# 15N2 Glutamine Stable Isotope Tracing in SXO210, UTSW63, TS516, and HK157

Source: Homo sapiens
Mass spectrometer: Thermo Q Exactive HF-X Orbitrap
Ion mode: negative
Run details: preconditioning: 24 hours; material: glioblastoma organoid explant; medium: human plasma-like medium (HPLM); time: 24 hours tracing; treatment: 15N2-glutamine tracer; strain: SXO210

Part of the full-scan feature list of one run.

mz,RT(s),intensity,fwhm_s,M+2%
127.001,207,1.2e5,33,-
239.129,207,1.0e5,14,-
683.365,207,9.6e4,10,-
447.064,208,1.4e5,97,-
309.153,208,9.0e4,11,-
88.988,208,8.6e4,15,-
255.237,209,2.0e5,14,-
199.134,209,1.6e5,25,-
208.958,209,1.6e5,17,-
277.144,209,1.6e5,80,-
268.192,209,1.3e5,25,-
188.951,210,5.4e5,10,-
154.087,210,3.0e5,18,-
225.287,210,2.8e5,32,-
351.221,210,2.2e5,34,-
179.989,210,1.9e5,65,-
94.986,210,1.4e5,26,-
254.103,210,1.1e5,10,-
211.134,210,1.1e5,18,-
186.518,210,1.1e5,19,-
255.157,210,1.0e5,47,-
337.236,210,9.8e4,22,-
342.134,210,9.7e4,22,-
325.166,210,9.4e4,25,-
229.062,210,8.9e4,22,-
269.139,210,8.3e4,14,-
166.058,210,8.2e4,18,-
266.010,210,7.9e4,44,-
173.082,211,4.5e5,34,-
240.160,211,3.8e5,17,-
262.095,211,3.7e5,13,-
225.077,211,2.2e5,25,-
328.155,211,1.6e5,48,-
185.155,211,1.5e5,66,-
264.158,211,1.3e5,11,-
197.082,211,1.2e5,32,-
209.095,211,9.5e4,24,-
85.004,213,5.3e5,274,-
174.955,213,3.7e5,123,-
190.948,213,2.8e5,13,-
184.002,213,2.5e5,15,-
237.077,213,2.1e5,11,-
256.086,213,1.8e5,17,-
239.092,213,1.8e5,33,-
172.106,213,1.6e5,19,-
158.912,213,1.4e5,50,-
147.066,213,1.4e5,25,-
351.185,213,1.2e5,14,-
261.113,213,1.0e5,6,-
441.224,213,8.0e4,9,-
283.137,213,7.2e4,15,-
237.124,214,6.3e5,38,-
282.207,214,5.5e5,43,-
443.171,214,4.2e5,16,-
110.025,214,3.5e5,21,-
90.010,214,3.5e5,39,-
225.286,214,3.0e5,24,-
123.056,214,3.0e5,17,-
189.040,214,2.8e5,10,-
269.103,214,2.3e5,22,-
459.166,214,2.0e5,14,-
178.963,214,1.8e5,18,-
187.134,214,1.8e5,16,-
210.064,214,1.7e5,18,-
267.144,214,1.7e5,45,-
155.947,214,1.7e5,33,-
193.050,214,1.7e5,22,-
335.223,214,1.6e5,14,-
149.024,214,1.4e5,22,-
259.118,214,1.4e5,17,-
201.113,214,1.4e5,46,-
386.182,214,1.4e5,33,-
156.944,214,1.2e5,11,-
213.149,214,1.2e5,24,-
392.289,214,1.1e5,7,-
473.145,214,1.1e5,11,-
497.167,215,6.2e5,13,-
143.071,215,5.3e5,61,-
148.906,215,4.5e5,7,-
201.077,215,2.7e5,27,-
79.957,215,2.6e5,9,-
149.061,215,2.1e5,15,-
127.040,215,1.6e5,22,-
183.102,215,1.6e5,21,-
353.624,215,1.4e5,10,-
464.314,215,1.4e5,22,-
179.035,215,1.3e5,18,-
172.098,215,1.3e5,17,-
152.072,215,1.2e5,33,-
231.087,215,1.1e5,21,-
271.228,215,1.1e5,49,-
310.902,215,1.1e5,39,-
181.087,215,1.0e5,10,-
170.082,215,1.0e5,26,-
121.054,215,9.4e4,82,-
165.058,216,4.0e5,56,-
164.980,216,2.9e5,29,-
165.055,216,2.7e5,13,-
308.187,216,2.3e5,45,-
248.007,216,1.9e5,13,-
